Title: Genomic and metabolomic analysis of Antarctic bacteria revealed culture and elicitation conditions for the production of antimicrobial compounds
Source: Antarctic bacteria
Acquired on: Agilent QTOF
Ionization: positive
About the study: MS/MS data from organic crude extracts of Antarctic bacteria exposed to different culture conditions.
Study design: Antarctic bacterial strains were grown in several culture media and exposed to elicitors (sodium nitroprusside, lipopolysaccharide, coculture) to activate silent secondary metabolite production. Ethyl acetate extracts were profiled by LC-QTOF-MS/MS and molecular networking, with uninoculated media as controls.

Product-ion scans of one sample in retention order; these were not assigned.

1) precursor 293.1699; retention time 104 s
74.0225 (82), 99.0284 (100), 109.0506 (82), 122.9867 (97), 135.0260 (67), 137.0414 (62), 141.0347 (62), 147.0243 (53), 149.0799 (51), 165.0697 (90), 179.0531 (58), 197.0735 (79), 235.1120 (71), 236.0772 (57), 237.0475 (56), 249.0911 (57), 275.1402 (72), 279.0095 (71)

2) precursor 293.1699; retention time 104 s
69.0264 (33), 81.0244 (43), 83.0485 (45), 95.0358 (31), 109.0499 (64), 111.0322 (86), 122.9900 (53), 123.0634 (45), 124.9660 (36), 128.0133 (34), 132.0325 (40), 147.0614 (33), 164.9985 (39), 179.0486 (37), 205.0665 (33), 235.0760 (100), 237.0532 (56), 237.0858 (59)

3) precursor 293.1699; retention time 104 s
55.0128 (100), 56.0161 (29), 69.0251 (28), 81.0234 (21), 91.0105 (41), 92.0097 (20), 93.0200 (22), 106.0098 (25), 107.0004 (30), 107.0333 (28), 109.0140 (44), 109.0528 (37), 116.0078 (25), 117.0232 (28), 123.0288 (36), 136.0322 (45), 137.0097 (20), 150.9314 (20)

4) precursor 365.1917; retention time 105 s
99.0294 (21), 109.0139 (20), 121.0117 (27), 122.9895 (84), 123.0319 (46), 137.0021 (25), 181.0282 (77), 191.0122 (20), 193.0295 (100), 194.0305 (21), 207.0443 (33), 207.0770 (20), 217.0700 (28), 233.0552 (21), 237.0505 (22), 251.0701 (55), 307.1012 (26), 307.1420 (34)

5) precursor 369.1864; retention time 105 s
95.0011 (42), 107.0366 (45), 109.0135 (45), 109.0536 (62), 122.9900 (100), 125.0092 (70), 126.9811 (46), 138.0124 (55), 177.0373 (55), 179.0497 (54), 183.0071 (48), 231.0339 (44), 233.0870 (52), 255.0672 (59), 261.1050 (40), 273.0952 (46), 295.1293 (75), 311.1271 (45)

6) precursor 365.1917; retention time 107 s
54.9758 (70), 97.0163 (42), 121.0534 (36), 122.9940 (50), 123.0293 (42), 139.0557 (54), 167.0155 (38), 175.0558 (38), 181.0301 (100), 193.0281 (39), 207.0426 (40), 249.0963 (40), 263.1362 (45), 291.0936 (66), 307.1337 (54), 309.1129 (58), 323.1605 (41), 349.1989 (90)

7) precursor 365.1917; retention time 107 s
56.9906 (36), 111.0332 (25), 121.0529 (28), 122.9912 (100), 123.0291 (55), 137.0055 (36), 157.0714 (31), 181.0299 (29), 183.0042 (31), 193.0266 (86), 195.0454 (33), 207.0471 (26), 235.0763 (42), 251.0702 (28), 254.0951 (23), 307.1073 (27), 307.1310 (38), 309.1148 (35)

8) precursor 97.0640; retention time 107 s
52.9987 (50), 54.9779 (23), 55.0150 (93), 56.9909 (3), 67.0625 (4), 69.0261 (86), 69.9918 (22), 70.0169 (4), 70.0281 (4), 71.0042 (10), 72.0044 (11), 76.9915 (10), 79.0098 (100), 81.0261 (10)

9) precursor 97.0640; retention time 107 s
52.9976 (27), 54.9759 (40), 55.0140 (100), 56.0084 (13), 56.9917 (32), 67.0102 (16), 68.9899 (45), 69.0267 (55), 71.0275 (9), 76.9952 (45), 79.0102 (19), 80.9901 (21), 81.9822 (10)

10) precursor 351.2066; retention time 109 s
59.0082 (27), 67.0119 (36), 68.9896 (40), 69.0248 (100), 79.0093 (37), 83.0047 (30), 93.0221 (38), 96.9772 (32), 105.0192 (32), 109.0145 (52), 110.9909 (28), 111.0333 (30), 121.0488 (26), 123.0267 (43), 135.0253 (29), 137.0089 (24), 149.0404 (52), 296.1306 (31)

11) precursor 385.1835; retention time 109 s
79.9782 (46), 81.0277 (21), 92.9824 (20), 98.9939 (26), 101.0113 (28), 110.0170 (22), 122.9911 (45), 135.0608 (21), 137.0044 (100), 164.0214 (21), 192.0609 (20), 217.0991 (21), 255.0626 (90), 258.0976 (27), 329.1309 (23), 359.2122 (19), 367.1855 (24), 368.1545 (21)

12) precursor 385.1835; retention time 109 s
57.0284 (39), 59.0079 (21), 73.0213 (18), 83.0022 (35), 95.0008 (21), 95.0373 (31), 105.0202 (34), 109.0156 (38), 119.0317 (24), 121.0100 (100), 121.0529 (28), 122.9903 (29), 136.0381 (21), 163.0165 (18), 178.0316 (19), 197.0414 (23), 266.0431 (18), 283.1524 (21)

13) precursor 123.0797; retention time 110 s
55.0127 (100), 58.0295 (13), 67.0111 (61), 68.0149 (16), 68.9907 (17), 76.9930 (20), 79.0093 (39), 81.0236 (43), 81.9952 (11), 88.9895 (9), 91.0040 (16), 92.0114 (13), 93.0234 (19), 94.0272 (17), 95.0102 (10), 95.0384 (14), 105.0201 (14), 108.0106 (16)

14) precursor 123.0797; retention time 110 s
50.9844 (100), 52.9984 (22), 54.9767 (19), 55.0132 (6), 61.9729 (19), 67.0123 (22), 76.9941 (79), 77.9933 (11), 79.0079 (18), 81.0238 (12), 91.0071 (15), 95.0116 (1), 106.9991 (20)

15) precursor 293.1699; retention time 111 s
67.0102 (47), 69.0237 (92), 70.0273 (51), 79.0116 (42), 81.0241 (100), 85.0199 (40), 97.0155 (62), 105.0185 (41), 107.0404 (48), 111.0318 (45), 113.0097 (40), 121.0491 (54), 123.0382 (56), 124.9995 (39), 135.0616 (54), 136.0318 (42), 142.0223 (52), 146.0502 (41)

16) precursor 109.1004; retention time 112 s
52.9969 (7), 55.0135 (74), 64.9976 (6), 67.0109 (100), 68.0165 (7), 68.9892 (16), 69.0257 (23), 76.9916 (10), 79.0110 (11), 80.0131 (5), 81.0256 (25), 82.0293 (6), 83.0380 (6), 91.0068 (7), 93.0227 (9), 93.9907 (7), 95.0006 (8), 107.0340 (8)

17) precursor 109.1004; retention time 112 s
52.9989 (35), 54.9762 (15), 55.0135 (100), 56.0148 (12), 64.9972 (25), 67.0111 (77), 69.0261 (36), 71.0051 (8), 73.9679 (8), 76.9937 (44), 77.9991 (9), 79.0089 (69), 80.0151 (12), 81.0240 (47), 84.0339 (8), 91.0075 (14), 93.0256 (14), 94.0276 (8)

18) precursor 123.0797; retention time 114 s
49.9766 (8), 50.9828 (49), 53.0002 (25), 54.9756 (21), 55.0139 (14), 55.8928 (6), 56.0189 (5), 63.9865 (11), 64.9943 (31), 67.0096 (9), 76.9940 (100), 77.0794 (1), 77.9963 (12), 79.0083 (30), 80.0096 (5), 88.9894 (4), 106.9947 (14)

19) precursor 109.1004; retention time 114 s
50.9844 (61), 51.9877 (1), 51.9939 (2), 52.9994 (61), 54.9294 (17), 54.9757 (15), 55.0141 (10), 64.9953 (43), 65.9967 (14), 66.0047 (13), 67.0168 (16), 72.9661 (16), 73.9724 (15), 76.9930 (100), 79.0094 (7), 80.9869 (6), 91.0070 (4)

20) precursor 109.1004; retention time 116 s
49.9751 (13), 50.9878 (10), 52.9978 (46), 54.0054 (8), 55.0121 (77), 64.9952 (44), 66.0019 (11), 67.0094 (10), 76.9931 (100), 77.9936 (9), 79.0108 (38), 80.9851 (13), 91.0060 (8), 93.9916 (27)

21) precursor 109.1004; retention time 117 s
50.9830 (67), 52.9976 (25), 53.9695 (16), 54.0050 (14), 55.0132 (76), 56.0163 (12), 56.9936 (5), 61.9698 (13), 62.9787 (11), 64.9944 (19), 66.0013 (19), 67.0112 (6), 68.0164 (21), 76.9930 (100), 77.9991 (4), 79.0075 (16), 82.0167 (7), 97.9915 (5)

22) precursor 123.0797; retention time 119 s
50.9817 (30), 52.9964 (6), 54.9758 (11), 55.0135 (100), 63.9864 (14), 64.9966 (35), 67.0089 (49), 76.9936 (59), 77.9949 (14), 79.0058 (24), 80.0137 (4), 83.0064 (13), 88.9924 (7), 89.9987 (12), 91.0068 (10), 106.9988 (14)

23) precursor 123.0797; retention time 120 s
50.9829 (49), 52.9991 (18), 54.9805 (8), 55.0132 (21), 62.9810 (16), 63.9863 (8), 64.9970 (29), 65.9992 (12), 67.0114 (12), 76.9922 (100), 79.0096 (10), 80.0009 (12), 81.0215 (11), 88.9909 (8), 91.0086 (17), 93.0228 (9), 107.0010 (9)

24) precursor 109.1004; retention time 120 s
50.9819 (20), 52.9991 (37), 55.0123 (22), 56.0200 (10), 64.9919 (16), 76.9929 (100), 77.9979 (7), 79.0073 (20), 80.9838 (21), 93.9899 (24), 94.9966 (16)

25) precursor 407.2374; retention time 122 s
109.0142 (25), 122.9895 (100), 123.0283 (63), 137.0394 (22), 147.0640 (31), 163.0556 (27), 175.0560 (23), 177.0342 (29), 181.0300 (26), 193.0646 (24), 221.0578 (54), 235.0742 (79), 237.0537 (27), 277.0843 (22), 293.1169 (40), 307.1319 (36), 319.1355 (24), 349.1474 (32)

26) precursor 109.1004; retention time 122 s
52.9967 (7), 55.0130 (95), 56.0160 (9), 56.9929 (16), 64.9945 (14), 67.0112 (100), 68.0150 (17), 68.9909 (9), 69.0252 (32), 76.9926 (15), 81.0242 (52), 82.0286 (9), 83.0022 (11), 83.0438 (7), 91.0057 (18), 93.0239 (8), 94.0263 (7), 96.0130 (10)

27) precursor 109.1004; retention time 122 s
49.9751 (39), 50.9844 (100), 51.9890 (18), 52.9981 (47), 55.0113 (37), 62.9803 (50), 66.0023 (37), 68.9904 (15), 76.9941 (91), 78.0016 (6), 79.0097 (98), 80.0145 (19), 93.0241 (18), 94.9988 (10)

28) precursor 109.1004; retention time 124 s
50.9841 (20), 54.9780 (12), 55.0114 (16), 55.8945 (12), 64.9973 (41), 66.0023 (13), 67.0108 (14), 68.9998 (11), 74.9780 (9), 76.9928 (100), 78.0046 (6), 79.0131 (21)

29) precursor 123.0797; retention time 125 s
50.9847 (18), 51.9854 (5), 52.9971 (37), 54.0038 (13), 55.0158 (5), 56.0137 (5), 62.9836 (18), 63.9891 (5), 64.9978 (26), 76.9934 (100), 79.0099 (47), 80.0165 (16), 91.0077 (10), 93.0275 (13), 107.0012 (8), 107.9978 (7)

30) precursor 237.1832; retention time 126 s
85.0165 (39), 97.0520 (36), 107.0337 (40), 109.0491 (65), 111.0292 (36), 121.0495 (100), 123.0292 (49), 125.0450 (34), 135.0656 (34), 137.0405 (38), 137.0820 (34), 151.0557 (34), 177.0773 (33), 177.1083 (87), 179.0856 (38), 201.1099 (48), 219.1196 (100), 220.1208 (48)

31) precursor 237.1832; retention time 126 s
55.0148 (42), 67.0101 (38), 69.0254 (33), 96.0388 (26), 107.0345 (22), 109.0498 (37), 113.0099 (20), 121.0110 (19), 121.0534 (33), 122.0508 (14), 123.0301 (33), 125.0418 (20), 135.0648 (25), 137.0434 (100), 146.0513 (17), 161.0778 (27), 179.0864 (16), 201.1032 (15)

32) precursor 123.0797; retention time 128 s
50.9827 (89), 51.9846 (18), 52.9978 (23), 55.0139 (29), 65.9894 (10), 66.0020 (8), 68.0118 (4), 68.9559 (4), 76.9923 (70), 77.9992 (11), 79.0079 (100), 80.9866 (8), 91.0058 (14), 92.9838 (4), 97.9637 (2)

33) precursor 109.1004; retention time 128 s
50.9844 (64), 52.9989 (43), 55.0126 (9), 63.9872 (23), 64.9966 (33), 67.0108 (27), 76.9922 (100), 77.9982 (32), 79.0080 (22), 81.0238 (15)

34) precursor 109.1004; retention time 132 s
50.9836 (89), 51.9841 (4), 52.9990 (27), 55.0140 (9), 64.9954 (14), 66.0021 (13), 67.0119 (15), 67.0361 (10), 72.9609 (15), 73.9701 (8), 76.9931 (100), 77.9959 (4), 79.0120 (62), 80.0101 (51), 80.9878 (32)

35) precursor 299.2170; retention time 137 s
93.0203 (79), 95.0360 (100), 97.0184 (41), 105.0188 (33), 107.0347 (52), 109.0516 (71), 122.0515 (23), 123.0627 (68), 123.9889 (39), 152.9593 (42), 162.0423 (31), 193.1047 (68), 212.9715 (23), 241.1396 (50), 242.1438 (27), 243.1182 (22), 249.0653 (30), 257.1290 (28)

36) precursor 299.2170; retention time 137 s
81.0239 (25), 89.9965 (31), 97.0181 (46), 123.0615 (23), 133.0507 (53), 135.0289 (85), 145.0526 (39), 151.0575 (42), 153.0338 (29), 158.0566 (30), 163.0611 (37), 168.9552 (26), 187.0543 (74), 187.0978 (100), 201.1027 (59), 242.1378 (32), 264.2086 (43), 285.1648 (35)

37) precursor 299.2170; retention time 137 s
79.0074 (83), 88.0290 (32), 91.0050 (19), 92.9845 (100), 95.0379 (56), 105.0175 (30), 106.9974 (33), 108.9457 (47), 113.0068 (5), 132.9593 (15), 133.0550 (10), 149.0095 (40), 157.0514 (32), 163.0183 (11), 170.0593 (47)

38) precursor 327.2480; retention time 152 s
57.0303 (77), 69.0254 (62), 72.0109 (100), 81.0223 (84), 89.0128 (76), 217.1352 (74), 309.1422 (81)

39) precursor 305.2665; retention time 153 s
55.0149 (32), 56.9925 (14), 57.0296 (100), 58.0300 (13), 67.0097 (26), 69.0258 (61), 81.0243 (11), 83.0418 (41), 85.0575 (14), 91.0064 (86), 92.0094 (45), 93.0245 (26), 95.0328 (19), 109.0161 (44), 109.0501 (16), 121.0499 (16), 123.0313 (31), 221.0765 (14)

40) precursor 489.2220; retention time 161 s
105.0206 (100), 113.0111 (10), 118.9991 (18), 123.0269 (25), 132.0269 (9), 148.0313 (12), 209.0947 (13), 223.0385 (10), 237.0591 (11), 279.1306 (12), 323.1690 (11), 331.2116 (11), 383.0951 (11), 401.2553 (10), 431.2209 (15), 431.2766 (13), 473.2760 (12), 473.3520 (16)

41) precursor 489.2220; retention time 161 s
69.0254 (26), 83.0381 (16), 97.0551 (11), 105.0216 (100), 106.0240 (8), 109.0479 (10), 118.9977 (19), 119.0305 (7), 123.0298 (15), 123.0668 (10), 137.0801 (11), 140.0299 (7), 153.0011 (8), 189.0750 (7), 193.0321 (9), 193.0712 (7), 249.1241 (7), 289.1626 (9)

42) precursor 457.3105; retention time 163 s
121.0495 (80), 123.0327 (49), 123.0656 (59), 124.0660 (58), 155.0579 (66), 206.1947 (55), 223.1111 (100), 247.1701 (71), 299.1860 (79), 314.2287 (40), 319.2563 (45), 330.2307 (70), 342.2340 (61), 359.1473 (40), 399.2209 (44), 413.2656 (58), 441.2444 (47), 441.2969 (49)

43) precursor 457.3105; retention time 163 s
55.0129 (74), 58.0297 (43), 63.0755 (37), 69.0257 (93), 71.0407 (93), 81.0234 (100), 95.0365 (50), 97.0526 (63), 107.0358 (83), 119.0186 (40), 121.0510 (34), 123.0322 (34), 123.0627 (51), 125.0393 (62), 151.0276 (53), 162.0822 (51), 204.0929 (35), 457.3138 (35)

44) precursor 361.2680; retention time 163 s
59.0077 (93), 83.0419 (65), 85.0528 (39), 86.9971 (62), 89.0122 (35), 95.0370 (72), 97.0494 (41), 109.0533 (78), 123.0274 (100), 123.0675 (78), 135.0629 (57), 137.0426 (58), 144.9926 (55), 152.9954 (58), 155.0892 (42), 163.0998 (44), 179.0864 (54), 345.9925 (36)

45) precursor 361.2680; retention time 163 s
55.0140 (41), 57.0309 (20), 59.0087 (100), 69.0260 (33), 81.0255 (35), 83.0380 (30), 93.0206 (19), 95.0364 (18), 104.9233 (15), 109.0533 (14), 110.0547 (14), 111.0300 (22), 119.0345 (23), 123.0314 (14), 123.0636 (25), 139.0572 (14), 151.0592 (12), 174.0798 (15)

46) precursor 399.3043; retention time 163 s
56.9912 (100), 59.0099 (33), 71.0404 (55), 74.9985 (62), 83.0402 (59), 85.0165 (27), 95.0360 (28), 97.0521 (52), 99.0286 (26), 109.0469 (24), 149.0761 (46), 179.0869 (22), 179.1202 (25), 193.0323 (26), 193.1446 (38), 227.0657 (38), 227.1156 (32), 263.1434 (42)

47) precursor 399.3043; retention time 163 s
56.9913 (100), 57.0311 (73), 64.9951 (90), 67.0119 (80), 83.0400 (63), 84.9865 (54), 85.0546 (71), 93.0209 (47), 95.0402 (48), 98.0563 (45), 107.0322 (63), 109.0496 (69), 117.0195 (51), 121.0534 (44), 135.0625 (65), 161.0450 (60), 171.0581 (50), 355.0056 (51)

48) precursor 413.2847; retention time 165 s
71.0400 (82), 83.0382 (100), 97.0183 (98), 102.9887 (42), 109.0505 (49), 110.9916 (48), 123.0663 (93), 124.0339 (44), 129.0097 (45), 140.0583 (39), 167.0860 (47), 175.0967 (42), 211.1629 (38), 221.1370 (59), 255.1478 (43), 271.1848 (43), 317.1473 (39), 395.9726 (40)

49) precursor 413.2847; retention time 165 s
57.0281 (88), 67.0089 (32), 71.0394 (35), 81.0205 (31), 83.0015 (64), 110.9943 (36), 123.0310 (28), 123.0635 (39), 137.0821 (31), 143.0502 (28), 161.0756 (26), 174.9963 (44), 179.0456 (34), 179.1232 (36), 216.0909 (33), 259.1118 (37), 397.2490 (25), 413.2786 (100)

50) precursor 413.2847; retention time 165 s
55.0133 (100), 56.9916 (76), 62.9396 (23), 69.0253 (32), 80.9856 (29), 83.0381 (74), 85.0523 (21), 107.0397 (37), 109.0510 (73), 121.0486 (35), 122.9971 (31), 123.0331 (24), 131.9923 (34), 134.0424 (27), 135.0616 (22), 139.0223 (27), 165.0730 (21), 359.1973 (22)

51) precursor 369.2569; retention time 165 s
81.0240 (100), 83.0379 (59), 111.0714 (43), 113.0454 (88), 133.0095 (41), 137.0011 (37), 179.0860 (40), 207.0874 (29), 217.0486 (32), 233.1609 (39), 259.1621 (53), 281.7411 (22), 283.2120 (70), 327.1577 (42), 351.2631 (47), 353.3768 (28), 355.0079 (25)

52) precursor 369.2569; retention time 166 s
55.0142 (37), 57.0297 (91), 60.0378 (24), 65.9851 (45), 71.0414 (77), 72.0357 (25), 81.0218 (99), 83.0345 (13), 85.0607 (22), 94.0242 (50), 94.0640 (9), 107.0369 (52), 133.0530 (42), 145.0438 (11), 176.0071 (17), 250.9186 (17), 283.2059 (100), 355.1610 (32)

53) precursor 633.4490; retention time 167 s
59.0470 (9), 119.0831 (11), 123.0366 (9), 161.1325 (11), 177.1180 (7), 191.1104 (7), 195.0960 (9), 199.0904 (10), 304.2248 (7), 306.2347 (8), 348.1764 (9), 376.2511 (9), 391.3078 (7), 455.3206 (7), 515.3582 (8), 573.4243 (7), 597.4760 (8), 633.4468 (100)

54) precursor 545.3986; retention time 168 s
67.0121 (41), 97.0144 (73), 109.0499 (62), 121.0525 (50), 122.9857 (100), 125.0796 (58), 137.0381 (45), 143.0197 (51), 147.0301 (58), 226.0913 (42), 247.1446 (49), 391.3156 (41), 473.3048 (49), 487.3049 (43), 511.3056 (50), 529.3486 (92), 529.4052 (46), 532.8494 (52)

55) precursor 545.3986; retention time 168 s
59.0061 (68), 97.0152 (41), 97.0527 (53), 98.0181 (46), 98.9971 (44), 99.0346 (100), 101.0094 (59), 107.0336 (48), 109.0149 (42), 109.0529 (70), 194.0236 (63), 203.0593 (54), 275.0656 (42), 323.1292 (44), 387.1878 (42), 470.2730 (39), 485.3092 (39), 531.3166 (51)

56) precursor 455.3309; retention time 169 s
438.2908 (100)

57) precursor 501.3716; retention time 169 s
88.0343 (50), 123.0701 (80), 135.0658 (56), 145.1629 (48), 147.0597 (59), 159.0591 (44), 179.0532 (47), 180.0179 (65), 199.0564 (53), 205.0226 (100), 236.1481 (57), 245.0873 (54), 265.1526 (45), 282.1875 (44), 321.1838 (53), 366.2870 (53), 391.2682 (55), 467.3002 (55)

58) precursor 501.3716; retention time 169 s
69.0261 (65), 97.0183 (54), 109.0534 (76), 118.9996 (100), 121.0454 (81), 123.0300 (70), 125.0429 (74), 136.0267 (74), 145.0482 (50), 148.9874 (49), 193.0984 (53), 209.0914 (45), 261.1261 (56), 275.1404 (46), 315.1684 (67), 401.2853 (67), 415.3093 (64), 485.1734 (60)

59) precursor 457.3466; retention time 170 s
110.0645 (6), 111.1124 (4), 124.1241 (4), 148.1200 (1), 153.1209 (4), 187.1454 (1), 267.2104 (1), 401.3379 (2), 413.3574 (2), 424.3238 (2), 457.3463 (100)

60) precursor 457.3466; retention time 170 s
83.0882 (4), 109.0988 (3), 113.0566 (11), 121.1080 (4), 125.0968 (3), 135.0773 (2), 137.1299 (4), 151.1505 (3), 191.1456 (3), 191.1830 (3), 221.2279 (2), 233.2266 (5), 287.2012 (3), 293.1767 (3), 293.2186 (3), 386.2703 (3), 403.3142 (3), 457.3513 (100)

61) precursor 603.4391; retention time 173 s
99.0401 (7), 155.1068 (4), 165.0805 (5), 177.0851 (4), 223.0842 (5), 263.1848 (5), 305.1651 (4), 318.2076 (4), 351.2229 (5), 375.0983 (4), 379.2419 (4), 392.2747 (6), 421.2739 (5), 490.3090 (4), 496.3420 (4), 543.4443 (5), 585.4653 (5), 603.4431 (100)

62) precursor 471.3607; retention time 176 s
147.1134 (2), 178.1660 (1), 192.1806 (1), 201.1725 (1), 265.1712 (1), 275.1945 (1), 308.8886 (1), 349.3456 (1), 351.3196 (1), 362.1920 (2), 375.9851 (1), 377.2991 (1), 418.2470 (7), 419.2656 (1), 453.3669 (2), 455.3553 (1), 456.3628 (1), 471.3633 (100)

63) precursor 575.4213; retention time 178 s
153.0523 (12), 191.0650 (8), 193.0861 (10), 194.0899 (7), 237.1075 (10), 249.1447 (7), 347.2923 (9), 391.3116 (8), 403.3151 (10), 405.3389 (7), 463.3830 (8), 501.3905 (11), 515.3967 (14), 515.4222 (13), 516.4056 (10), 517.3759 (12), 517.4185 (15), 575.4296 (100)

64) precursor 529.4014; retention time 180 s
59.0581 (3), 69.0313 (2), 105.0648 (2), 133.0833 (2), 148.1162 (3), 151.1436 (2), 169.1183 (3), 205.0813 (2), 249.1136 (3), 291.2462 (2), 291.2613 (3), 294.2043 (2), 353.2630 (2), 469.3870 (2), 513.3347 (2), 513.3873 (3), 515.4033 (2), 529.4066 (100)

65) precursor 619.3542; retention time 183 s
151.1442 (4), 192.0806 (5), 207.1322 (13), 235.1371 (4), 237.1463 (5), 363.2795 (5), 427.3525 (5), 431.3484 (12), 475.3972 (6), 490.3589 (8), 498.5627 (4), 519.4247 (5), 547.5064 (6), 561.4103 (8), 601.4714 (7), 605.4798 (13), 613.9796 (4), 619.3616 (100)

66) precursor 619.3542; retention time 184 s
57.0710 (62), 99.0846 (32), 109.1030 (35), 123.0416 (41), 151.1525 (33), 153.0864 (34), 175.0308 (38), 177.0882 (30), 179.0988 (27), 181.0801 (27), 191.1440 (29), 290.2161 (35), 293.2044 (33), 345.1572 (36), 347.2872 (36), 405.3258 (34), 421.3162 (32), 619.3627 (100)

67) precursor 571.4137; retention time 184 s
59.0620 (55), 93.0647 (47), 120.0411 (80), 123.0387 (49), 123.1176 (91), 147.1088 (50), 159.0378 (69), 171.1054 (47), 263.1629 (55), 273.1327 (57), 335.2278 (74), 347.2588 (54), 361.2703 (59), 370.1444 (86), 389.2952 (58), 401.2578 (49), 428.3513 (100), 441.3273 (60)

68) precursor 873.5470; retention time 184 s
87.0470 (21), 97.0644 (13), 121.1004 (21), 140.0771 (6), 163.0768 (12), 177.1305 (9), 295.1555 (13), 311.1321 (7), 320.2117 (7), 333.2675 (5), 350.2272 (5), 393.1048 (6), 545.4470 (11), 734.3686 (6), 778.5460 (5), 827.7026 (5), 869.8887 (6), 873.5551 (100)

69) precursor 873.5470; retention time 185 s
81.0676 (74), 137.1347 (67), 139.0581 (73), 223.1360 (100), 251.1304 (92), 297.2277 (98), 351.1511 (87), 355.3308 (63), 361.2133 (65), 380.2726 (67), 384.2690 (56), 435.2336 (68), 449.2508 (67), 516.3605 (65), 548.4577 (74), 578.5254 (72), 589.4048 (64), 661.4102 (68)

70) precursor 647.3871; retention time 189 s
155.1047 (1), 335.1844 (1), 647.3934 (100)

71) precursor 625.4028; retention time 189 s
105.0275 (2), 105.0690 (100), 106.0730 (5), 150.1006 (5), 179.1066 (2), 185.0938 (2), 217.1185 (4), 243.1540 (3), 267.2618 (3), 381.3253 (4), 397.3305 (1), 519.3268 (8), 555.4576 (3), 583.4013 (2), 608.4030 (4), 610.9190 (5), 621.9864 (1), 625.4057 (82)

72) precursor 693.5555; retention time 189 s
79.0517 (1), 178.0961 (2), 181.0795 (1), 225.1076 (1), 267.1404 (1), 281.1667 (2), 295.1544 (1), 307.2168 (1), 309.2739 (1), 463.3972 (1), 492.4514 (1), 503.3999 (1), 520.2495 (1), 661.5222 (1), 675.5495 (1), 677.5404 (1), 693.5605 (100)

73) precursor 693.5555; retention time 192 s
59.0613 (6), 81.0742 (3), 119.0879 (5), 133.0635 (4), 179.0715 (3), 190.1201 (3), 195.1119 (3), 233.1152 (3), 245.1490 (3), 267.1899 (2), 293.1687 (2), 351.1658 (3), 367.2054 (2), 421.2249 (3), 436.2239 (3), 465.3797 (2), 653.4294 (3), 693.5616 (100)

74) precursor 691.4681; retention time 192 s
85.1013 (2), 267.1549 (1), 319.2659 (1), 406.3416 (1), 435.2320 (9), 436.2406 (3), 453.2414 (1), 463.3447 (1), 495.4325 (1), 509.0013 (1), 523.3458 (1), 531.3589 (1), 543.3162 (1), 633.4648 (1), 651.5261 (1), 659.5591 (1), 675.4281 (1), 691.4717 (100)
